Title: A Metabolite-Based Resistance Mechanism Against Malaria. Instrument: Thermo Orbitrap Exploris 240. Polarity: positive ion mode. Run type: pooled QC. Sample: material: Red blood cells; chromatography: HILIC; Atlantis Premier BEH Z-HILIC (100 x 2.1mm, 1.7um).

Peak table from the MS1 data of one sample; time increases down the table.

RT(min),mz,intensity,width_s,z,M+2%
14.02,324.0583,1.3e5,6,-,-
14.02,756.5993,1.0e5,10,-,-
14.02,839.0528,7.9e4,14,-,-
14.02,841.8869,7.4e4,8,-,-
14.02,850.1115,6.7e4,11,-,-
14.04,842.1091,1.1e5,6,-,-
14.04,799.6321,1.0e5,11,-,-
14.04,721.4779,1.0e5,7,-,-
14.04,798.0524,1.0e5,10,-,-
14.04,896.3507,9.0e4,6,-,-
14.04,896.7616,8.8e4,12,-,-
14.04,888.8782,8.7e4,6,-,-
14.04,844.1633,8.1e4,10,3,-
14.05,846.6643,1.6e5,7,-,-
14.05,798.2631,1.5e5,15,-,-
14.05,891.4102,1.3e5,18,-,-
14.05,794.1025,1.0e5,6,-,-
14.05,802.2080,9.5e4,16,-,-
14.05,796.6844,7.7e4,7,-,-
14.07,759.5011,2.1e5,5,-,-
14.07,779.5174,1.6e5,8,-,-
14.07,891.7626,8.3e4,22,-,-
14.07,844.7181,7.7e4,9,-,-
14.07,885.7981,7.3e4,8,-,-
14.07,802.2610,6.9e4,15,-,-
14.07,796.0518,6.8e4,8,-,-
14.09,799.1051,1.5e5,6,-,-
14.09,798.2101,1.4e5,11,-,-
14.09,837.3305,1.4e5,7,1,-
14.09,892.2341,1.4e5,8,-,-
14.09,891.8801,1.4e5,13,-,-
14.09,857.7688,1.1e5,7,-,-
14.09,721.4300,1.1e5,17,-,-
14.09,798.9988,1.1e5,12,-,-
14.09,798.9450,9.2e4,8,-,-
14.09,896.2929,8.6e4,10,-,-
14.09,798.4212,8.5e4,15,-,-
14.09,723.2867,8.4e4,8,-,-
14.09,800.0480,8.3e4,10,-,-
14.09,843.1089,7.3e4,16,-,-
14.09,894.5268,7.2e4,8,-,-
14.09,888.7039,7.2e4,10,-,-
14.09,797.8419,7.1e4,14,-,-
14.09,797.6322,6.9e4,9,-,-
14.09,842.9435,6.8e4,12,-,-
14.09,886.2307,6.6e4,13,-,-
14.10,846.8305,1.2e5,21,-,-
14.10,888.2915,7.5e4,32,-,-
14.12,840.3883,2.5e5,6,-,-
14.12,721.3351,1.8e5,6,-,-
14.12,838.1642,1.5e5,11,-,-
14.12,759.2000,1.4e5,23,-,-
14.12,723.1916,9.8e4,8,-,-
14.12,323.0654,7.9e4,6,-,-
14.13,608.0877,3.2e5,7,1,-
14.13,796.1043,1.0e5,14,-,-
14.13,847.1074,9.4e4,8,-,-
14.13,802.3113,9.2e4,16,-,-
14.13,844.7751,7.6e4,18,-,-
14.13,894.5854,7.1e4,6,-,-
14.15,794.6825,1.4e5,8,-,-
14.15,759.5514,1.3e5,17,-,-
14.15,797.9470,9.7e4,8,-,-
14.15,892.8783,8.6e4,30,-,-
14.15,630.0698,8.2e4,7,-,-
14.15,721.4780,7.9e4,11,-,-
14.16,375.3210,1.5e5,76,-,-
14.16,840.2769,1.5e5,9,-,-
14.16,837.9970,1.2e5,12,-,-
14.16,842.0015,9.6e4,6,-,-
14.16,799.9982,8.9e4,8,-,-
14.16,798.5791,8.7e4,6,-,-
14.16,892.4104,8.0e4,17,-,-
14.16,850.5023,8.0e4,12,-,-
14.16,885.6334,7.3e4,19,-,-
14.18,889.4695,1.1e5,10,-,-
14.18,759.1514,8.5e4,6,-,-
14.18,887.4648,7.9e4,7,-,-
14.19,319.1606,3.3e5,6,-,-
14.19,840.4433,2.6e5,7,-,-
14.19,887.4073,1.5e5,12,-,-
14.19,892.1738,1.3e5,14,-,-
14.19,759.7011,9.4e4,14,-,-
14.19,797.7361,9.0e4,17,-,-
14.19,291.1293,6.8e4,5,-,-
14.21,888.0582,9.7e4,5,-,-
14.21,846.6643,8.2e4,6,-,-
14.21,844.2741,8.2e4,4,-,-
14.22,891.8218,1.2e5,6,1,55
14.22,888.3509,1.0e5,11,-,-
14.22,887.9389,1.0e5,20,-,-
14.22,843.2197,7.7e4,12,-,-
14.24,756.9999,1.6e5,6,-,-
14.24,844.3292,1.2e5,12,-,-
14.24,796.4731,1.1e5,18,-,-
14.24,888.4665,1.0e5,18,-,-
14.24,723.3823,1.0e5,8,-,-
14.24,839.1656,9.9e4,8,-,-
14.24,840.7205,8.8e4,9,-,-
14.24,845.0538,8.1e4,6,-,-
